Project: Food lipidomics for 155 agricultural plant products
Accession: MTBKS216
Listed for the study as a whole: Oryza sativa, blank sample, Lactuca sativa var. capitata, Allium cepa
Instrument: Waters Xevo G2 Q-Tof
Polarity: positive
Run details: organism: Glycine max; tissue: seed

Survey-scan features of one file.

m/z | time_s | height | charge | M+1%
103.9540 | 819 | 1.0e3 | - | -
251.1269 | 819 | 6.4e2 | - | -
101.0635 | 819 | 9.4e2 | - | -
129.1017 | 819 | 8.0e2 | - | -
237.1817 | 819 | 7.9e2 | - | -
130.1582 | 820 | 9.4e2 | - | -
101.0599 | 820 | 6.8e2 | - | -
243.1199 | 820 | 6.3e2 | - | -
234.1363 | 820 | 5.8e2 | - | -
123.0823 | 820 | 1.2e3 | - | -
251.1675 | 820 | 6.5e2 | - | -
269.1832 | 820 | 6.4e2 | - | -
205.0870 | 820 | 5.4e2 | - | -
171.1489 | 820 | 9.0e2 | - | -
195.1398 | 820 | 7.7e2 | - | -
311.1828 | 820 | 5.5e2 | - | -
137.0967 | 821 | 5.5e2 | - | -
195.0958 | 821 | 5.4e2 | - | -
229.1441 | 821 | 1.6e3 | - | -
167.1086 | 821 | 9.3e2 | - | -
276.1502 | 821 | 7.0e2 | - | -
185.0816 | 821 | 6.6e2 | - | -
211.0954 | 821 | 1.0e3 | - | -
195.1029 | 821 | 8.3e2 | - | -
203.1272 | 821 | 7.4e2 | - | -
225.1119 | 821 | 7.2e2 | - | -
141.0931 | 821 | 6.8e2 | - | -
302.1560 | 821 | 6.7e2 | - | -
290.1624 | 822 | 5.7e2 | - | -
228.1978 | 822 | 1.9e3 | - | -
269.1360 | 822 | 1.0e3 | - | -
139.0763 | 822 | 9.0e2 | - | -
213.1486 | 822 | 6.4e2 | - | -
139.0541 | 822 | 5.8e2 | - | -
151.1001 | 822 | 8.6e2 | - | -
137.0994 | 822 | 5.6e2 | - | -
243.1236 | 822 | 1.2e3 | - | -
167.1061 | 822 | 8.8e2 | - | -
237.1513 | 822 | 5.4e2 | - | -
244.1547 | 823 | 1.4e3 | - | -
190.9596 | 823 | 1.3e3 | - | -
260.1515 | 823 | 1.3e3 | - | -
304.1730 | 823 | 1.0e3 | - | -
245.1396 | 823 | 8.0e2 | - | -
269.1753 | 823 | 7.4e2 | - | -
123.0863 | 823 | 8.5e2 | - | -
197.1561 | 823 | 6.8e2 | - | -
223.1059 | 823 | 5.9e2 | - | -
167.0695 | 823 | 6.1e2 | - | -
274.1643 | 823 | 9.3e2 | - | -
267.1534 | 823 | 7.9e2 | - | -
105.9542 | 823 | 6.4e2 | - | -
204.1256 | 823 | 5.3e2 | - | -
123.0799 | 824 | 1.0e3 | - | -
195.1219 | 824 | 1.0e3 | - | -
197.1202 | 824 | 7.7e2 | - | -
143.0730 | 824 | 7.0e2 | - | -
165.0923 | 824 | 5.8e2 | - | -
179.1067 | 824 | 5.7e2 | - | -
239.1298 | 824 | 1.2e3 | - | -
262.1642 | 824 | 9.3e2 | - | -
167.1104 | 824 | 7.7e2 | - | -
137.0954 | 824 | 7.2e2 | - | -
318.1917 | 824 | 6.6e2 | - | -
113.0617 | 824 | 6.4e2 | - | -
241.1124 | 825 | 7.8e2 | - | -
235.1373 | 825 | 6.9e2 | - | -
111.0813 | 825 | 1.1e3 | - | -
246.1721 | 825 | 1.1e3 | - | -
141.0886 | 825 | 8.8e2 | - | -
115.0771 | 825 | 8.7e2 | - | -
272.1469 | 825 | 7.9e2 | - | -
229.1122 | 825 | 7.4e2 | - | -
139.0804 | 825 | 7.3e2 | - | -
271.1623 | 825 | 6.9e2 | - | -
129.0966 | 825 | 6.8e2 | - | -
714.5022 | 825 | 7.4e2 | - | -
304.1689 | 825 | 6.9e2 | - | -
215.1283 | 825 | 6.2e2 | - | -
155.0746 | 825 | 5.4e2 | - | -
185.1174 | 825 | 1.0e3 | - | -
269.1358 | 825 | 9.5e2 | - | -
119.0918 | 825 | 7.0e2 | - | -
195.1270 | 826 | 1.2e3 | - | -
182.1921 | 826 | 6.8e2 | - | -
167.1085 | 826 | 1.2e3 | - | -
195.1131 | 826 | 8.4e2 | - | -
129.1035 | 826 | 6.8e2 | - | -
237.1104 | 826 | 8.5e2 | - | -
139.0529 | 826 | 9.6e2 | - | -
274.1698 | 826 | 8.5e2 | - | -
185.1193 | 826 | 7.6e2 | - | -
195.1407 | 826 | 6.4e2 | - | -
213.1134 | 827 | 1.4e3 | - | -
183.1012 | 827 | 1.2e3 | - | -
318.1859 | 827 | 5.4e2 | - | -
225.1129 | 827 | 1.1e3 | - | -
228.1919 | 827 | 8.5e2 | - | -
318.1985 | 827 | 6.0e2 | - | -
227.2009 | 827 | 5.5e2 | - | -
288.1776 | 827 | 1.1e3 | - | -
244.1530 | 827 | 9.4e2 | - | -
171.1516 | 827 | 7.9e2 | - | -
272.1529 | 827 | 6.8e2 | - | -
169.1246 | 827 | 6.8e2 | - | -
253.1785 | 827 | 6.0e2 | - | -
188.9593 | 827 | 1.7e3 | - | -
255.1235 | 827 | 6.3e2 | - | -
295.1907 | 827 | 6.0e2 | - | -
260.1498 | 828 | 8.2e2 | - | -
279.1547 | 828 | 6.6e2 | - | -
105.9568 | 828 | 6.2e2 | - | -
276.1436 | 828 | 6.1e2 | - | -
171.1460 | 828 | 1.0e3 | - | -
139.0792 | 828 | 8.0e2 | - | -
125.0969 | 828 | 6.5e2 | - | -
139.0500 | 828 | 1.1e3 | - | -
193.1236 | 828 | 7.9e2 | - | -
253.1495 | 828 | 6.8e2 | - | -
111.0837 | 829 | 6.6e2 | - | -
215.1282 | 829 | 6.6e2 | - | -
157.0865 | 829 | 1.5e3 | - | -
141.0925 | 829 | 9.1e2 | - | -
190.9630 | 829 | 6.7e2 | - | -
304.2046 | 829 | 5.3e2 | - | -
211.1310 | 829 | 2.0e3 | - | -
244.1570 | 829 | 9.3e2 | - | -
149.0221 | 829 | 6.0e2 | - | -
255.1271 | 829 | 7.7e2 | - | -
288.1841 | 829 | 6.5e2 | - | -
197.1191 | 829 | 6.1e2 | - | -
165.0937 | 829 | 6.1e2 | - | -
167.0725 | 829 | 5.7e2 | - | -
228.1975 | 830 | 1.6e3 | - | -
183.1349 | 830 | 9.2e2 | - | -
213.1481 | 830 | 7.7e2 | - | -
227.2042 | 830 | 5.6e2 | - | -
199.1000 | 830 | 8.0e2 | - | -
129.1027 | 830 | 7.3e2 | - | -
285.1619 | 830 | 6.9e2 | - | -
217.1091 | 830 | 5.8e2 | - | -
281.1754 | 830 | 5.3e2 | - | -
195.0983 | 830 | 7.6e2 | - | -
134.1190 | 830 | 7.5e2 | - | -
105.9520 | 830 | 8.4e2 | - | -
262.1686 | 830 | 7.5e2 | - | -
171.1032 | 831 | 1.2e3 | - | -
167.1052 | 831 | 1.2e3 | - | -
103.9601 | 831 | 9.3e2 | - | -
253.1443 | 831 | 8.9e2 | - | -
251.1682 | 831 | 7.1e2 | - | -
195.1374 | 831 | 1.0e3 | - | -
255.1623 | 831 | 9.5e2 | - | -
137.0984 | 831 | 6.4e2 | - | -
225.1513 | 831 | 5.5e2 | - | -
271.1564 | 831 | 7.3e2 | - | -
225.1155 | 831 | 7.3e2 | - | -
227.1966 | 831 | 6.3e2 | - | -
114.0942 | 832 | 5.9e2 | - | -
218.1368 | 832 | 5.3e2 | - | -
179.1041 | 832 | 9.4e2 | - | -
318.1895 | 832 | 6.4e2 | - | -
215.1666 | 832 | 6.3e2 | - | -
241.1483 | 832 | 8.6e2 | - | -
153.0917 | 832 | 8.5e2 | - | -
279.1573 | 832 | 6.6e2 | - | -
304.1744 | 832 | 6.4e2 | - | -
195.1034 | 832 | 5.7e2 | - | -
167.1102 | 832 | 9.5e2 | - | -
243.1244 | 832 | 8.3e2 | - | -
239.1259 | 833 | 8.0e2 | - | -
251.1250 | 833 | 6.7e2 | - | -
119.0842 | 833 | 5.6e2 | - | -
137.0936 | 833 | 5.6e2 | - | -
283.1525 | 833 | 5.6e2 | - | -
170.1304 | 834 | 1.7e3 | 1 | 21
119.0905 | 834 | 9.6e2 | - | -
245.1399 | 834 | 7.2e2 | - | -
185.1257 | 834 | 5.9e2 | - | -
217.1031 | 834 | 5.5e2 | - | -
139.0541 | 834 | 1.8e3 | - | -
262.1649 | 834 | 8.7e2 | - | -
127.0755 | 834 | 6.4e2 | - | -
193.1233 | 834 | 6.4e2 | - | -
251.1642 | 834 | 5.8e2 | - | -
185.0842 | 834 | 7.3e2 | - | -
237.1524 | 834 | 7.2e2 | - | -
267.1224 | 834 | 6.6e2 | - | -
255.1235 | 834 | 5.7e2 | - | -
156.1141 | 834 | 5.5e2 | - | -
169.0866 | 834 | 2.8e3 | - | -
225.1492 | 834 | 6.7e2 | - | -
302.1985 | 835 | 7.4e2 | - | -
109.0665 | 835 | 8.0e2 | - | -
101.0614 | 835 | 6.4e2 | - | -
253.1800 | 835 | 6.3e2 | - | -
187.0976 | 835 | 7.9e2 | - | -
235.1697 | 835 | 6.0e2 | - | -
225.1090 | 835 | 9.5e2 | - | -
257.2114 | 835 | 7.6e2 | - | -
251.1281 | 835 | 6.3e2 | - | -
241.1437 | 836 | 7.3e2 | - | -
167.1074 | 836 | 1.4e3 | - | -
274.1712 | 836 | 1.1e3 | - | -
151.0971 | 836 | 6.3e2 | - | -
274.1653 | 836 | 9.1e2 | - | -
269.1739 | 836 | 6.3e2 | - | -
155.0725 | 836 | 5.7e2 | - | -
260.1511 | 836 | 1.2e3 | - | -
253.1458 | 836 | 1.2e3 | - | -
195.1329 | 836 | 1.1e3 | - | -
229.1478 | 837 | 1.0e3 | - | -
231.1245 | 837 | 7.7e2 | - | -
229.1440 | 837 | 1.7e3 | - | -
171.1020 | 837 | 1.0e3 | - | -
209.1179 | 837 | 9.0e2 | - | -
391.2843 | 837 | 7.7e2 | - | -
251.1858 | 837 | 7.6e2 | - | -
213.1128 | 837 | 1.5e3 | - | -
181.1244 | 837 | 7.9e2 | - | -
181.0868 | 837 | 6.7e2 | - | -
257.1375 | 837 | 6.2e2 | - | -
318.1922 | 837 | 5.3e2 | - | -
227.1284 | 837 | 2.7e3 | - | -
246.1666 | 837 | 1.4e3 | - | -
199.0976 | 837 | 1.1e3 | - | -
279.1612 | 837 | 6.3e2 | - | -
260.1469 | 838 | 1.2e3 | - | -
239.1290 | 838 | 1.1e3 | - | -
244.1569 | 838 | 9.9e2 | - | -
237.1476 | 838 | 7.3e2 | - | -
165.0952 | 838 | 6.7e2 | - | -
260.1515 | 838 | 1.3e3 | - | -
279.1566 | 838 | 9.1e2 | - | -
235.1296 | 838 | 7.4e2 | - | -
214.1179 | 839 | 7.7e2 | - | -
198.0959 | 839 | 6.4e2 | - | -
127.0773 | 839 | 6.3e2 | - | -
241.1424 | 839 | 7.5e2 | - | -
276.1433 | 839 | 6.6e2 | - | -
193.1234 | 839 | 6.1e2 | - | -
113.0600 | 839 | 5.7e2 | - | -
211.1338 | 839 | 2.2e3 | - | -
295.1810 | 839 | 1.0e3 | - | -
139.0501 | 839 | 9.5e2 | - | -
201.1143 | 839 | 8.2e2 | - | -
185.0843 | 839 | 6.9e2 | - | -
258.1728 | 839 | 6.0e2 | - | -
199.1338 | 839 | 5.4e2 | - | -
272.1481 | 839 | 7.6e2 | - | -
151.0999 | 839 | 7.3e2 | - | -
223.1346 | 839 | 6.7e2 | - | -
109.1021 | 840 | 6.8e2 | - | -
255.1619 | 840 | 1.5e3 | - | -
288.1776 | 840 | 8.8e2 | - | -
179.1059 | 840 | 5.7e2 | - | -
232.1519 | 840 | 5.3e2 | - | -
293.1781 | 840 | 5.3e2 | - | -
248.1451 | 840 | 7.4e2 | - | -
156.0732 | 840 | 6.8e2 | - | -
169.1230 | 840 | 5.3e2 | - | -
195.1195 | 841 | 9.4e2 | - | -
143.0716 | 841 | 6.5e2 | - | -
271.1879 | 841 | 6.5e2 | - | -
304.1776 | 841 | 9.9e2 | - | -
267.1549 | 841 | 8.6e2 | - | -
111.0808 | 841 | 7.1e2 | - | -
195.0985 | 841 | 7.0e2 | - | -
195.1042 | 841 | 7.2e2 | - | -
215.1308 | 841 | 6.6e2 | - | -
255.1973 | 841 | 5.3e2 | - | -
201.1107 | 841 | 9.9e2 | - | -
185.1179 | 841 | 9.1e2 | - | -
245.1408 | 841 | 7.2e2 | - | -
251.1281 | 842 | 7.2e2 | - | -
119.0920 | 842 | 9.5e2 | - | -
271.1547 | 842 | 6.3e2 | - | -
257.1718 | 842 | 5.5e2 | - | -
187.0981 | 842 | 7.7e2 | - | -
127.0779 | 842 | 6.4e2 | - | -
225.1127 | 842 | 1.0e3 | - | -
213.1177 | 842 | 9.8e2 | - | -
195.1296 | 842 | 7.1e2 | - | -
151.0955 | 842 | 7.0e2 | - | -
243.1233 | 842 | 6.2e2 | - | -
123.1168 | 842 | 5.5e2 | - | -
134.1185 | 843 | 6.2e2 | - | -
215.1266 | 843 | 5.8e2 | - | -
229.1430 | 843 | 1.2e3 | - | -
111.0848 | 843 | 6.6e2 | - | -
149.0223 | 843 | 6.4e2 | - | -
251.1865 | 843 | 1.4e3 | - | -
139.0766 | 843 | 9.1e2 | - | -
251.1596 | 843 | 6.8e2 | - | -
262.1674 | 843 | 6.3e2 | - | -
209.1153 | 843 | 9.0e2 | - | -
229.1119 | 843 | 8.8e2 | - | -
141.0922 | 844 | 9.1e2 | - | -
237.1514 | 844 | 8.1e2 | - | -
171.1068 | 844 | 7.4e2 | - | -
228.1973 | 844 | 1.3e3 | - | -
153.0903 | 844 | 8.9e2 | - | -
213.1481 | 844 | 8.2e2 | - | -
271.1935 | 844 | 6.7e2 | - | -
255.1211 | 844 | 6.2e2 | - | -
211.0981 | 844 | 9.0e2 | - | -
187.1269 | 844 | 5.5e2 | - | -
155.1078 | 844 | 1.3e3 | - | -
255.1647 | 844 | 9.8e2 | - | -
195.1374 | 844 | 8.8e2 | - | -
279.1606 | 844 | 6.0e2 | - | -
183.1041 | 845 | 1.7e3 | - | -
269.1413 | 845 | 5.8e2 | - | -
115.0780 | 845 | 7.6e2 | - | -
269.1779 | 845 | 7.5e2 | - | -
300.1734 | 845 | 5.2e2 | - | -
185.1151 | 845 | 1.0e3 | - | -
227.2008 | 845 | 6.7e2 | - | -
184.1043 | 845 | 5.9e2 | - | -
279.1564 | 846 | 1.4e3 | - | -
217.1159 | 846 | 9.2e2 | - | -
267.1529 | 846 | 6.9e2 | - | -
197.1140 | 846 | 6.7e2 | - | -
171.1531 | 846 | 6.6e2 | - | -
181.1267 | 846 | 5.6e2 | - | -
127.0767 | 846 | 5.3e2 | - | -
209.1180 | 846 | 1.1e3 | - | -
269.1736 | 846 | 8.7e2 | - | -
195.1044 | 846 | 8.6e2 | - | -
213.1478 | 846 | 1.2e3 | - | -
304.1728 | 846 | 6.5e2 | - | -
223.0942 | 846 | 6.3e2 | - | -
228.1997 | 846 | 9.4e2 | - | -
302.1964 | 846 | 8.2e2 | - | -
271.1557 | 847 | 6.8e2 | - | -
215.1675 | 847 | 5.7e2 | - | -
267.1919 | 847 | 5.4e2 | - | -
171.1454 | 847 | 1.1e3 | - | -
244.1559 | 847 | 1.1e3 | - | -
267.1597 | 847 | 1.0e3 | - | -
274.1639 | 847 | 8.8e2 | - | -
111.0822 | 847 | 6.8e2 | - | -
211.1386 | 847 | 1.2e3 | - | -
218.1375 | 847 | 7.6e2 | - | -
223.1358 | 847 | 7.3e2 | - | -
245.1395 | 847 | 6.8e2 | - | -
246.1708 | 847 | 8.5e2 | - | -
171.1489 | 848 | 1.1e3 | - | -
197.1564 | 848 | 5.4e2 | - | -
139.0786 | 848 | 8.4e2 | - | -
115.0754 | 848 | 7.8e2 | - | -
139.0553 | 848 | 6.9e2 | - | -
197.1211 | 848 | 6.7e2 | - | -
235.1329 | 848 | 6.5e2 | - | -
274.1685 | 848 | 1.2e3 | - | -
269.1393 | 848 | 6.0e2 | - | -
225.1534 | 848 | 6.0e2 | - | -
211.1324 | 849 | 2.0e3 | - | -
229.1449 | 849 | 1.3e3 | - | -
129.1016 | 849 | 7.0e2 | - | -
276.1454 | 849 | 6.4e2 | - | -
201.1137 | 849 | 1.1e3 | - | -
228.1963 | 849 | 1.0e3 | - | -
255.1600 | 849 | 1.5e3 | - | -
262.1640 | 849 | 7.7e2 | - | -
185.0811 | 849 | 7.6e2 | - | -
197.1521 | 849 | 5.4e2 | - | -
215.1296 | 849 | 5.5e2 | - | -
182.1911 | 850 | 6.8e2 | - | -
125.0958 | 850 | 5.3e2 | - | -
155.1059 | 850 | 1.4e3 | - | -
195.1268 | 850 | 7.7e2 | - | -
300.1806 | 850 | 5.7e2 | - | -
211.1349 | 850 | 1.9e3 | - | -
239.1304 | 850 | 1.0e3 | - | -
267.1300 | 850 | 8.0e2 | - | -
253.1774 | 850 | 5.4e2 | - | -
253.1460 | 851 | 1.1e3 | - | -
139.0517 | 851 | 1.1e3 | - | -
187.0957 | 851 | 9.2e2 | - | -
165.0904 | 851 | 8.5e2 | - | -
170.1284 | 851 | 1.6e3 | - | -
318.1895 | 851 | 1.0e3 | - | -
274.1658 | 851 | 8.8e2 | - | -
149.0175 | 851 | 7.5e2 | - | -
111.0776 | 851 | 6.6e2 | - | -
127.0724 | 851 | 6.3e2 | - | -
272.1510 | 851 | 5.3e2 | - | -
187.0991 | 851 | 1.2e3 | - | -
209.1161 | 851 | 1.2e3 | - | -
167.0777 | 851 | 7.1e2 | - | -
255.1952 | 851 | 6.3e2 | - | -
109.0637 | 851 | 6.2e2 | - | -
255.1242 | 851 | 6.1e2 | - | -
193.1402 | 851 | 5.6e2 | - | -
302.1591 | 851 | 5.5e2 | - | -
239.1533 | 851 | 5.2e2 | - | -
199.0999 | 851 | 9.1e2 | - | -
229.1107 | 851 | 5.7e2 | - | -
190.9584 | 852 | 1.2e3 | - | -
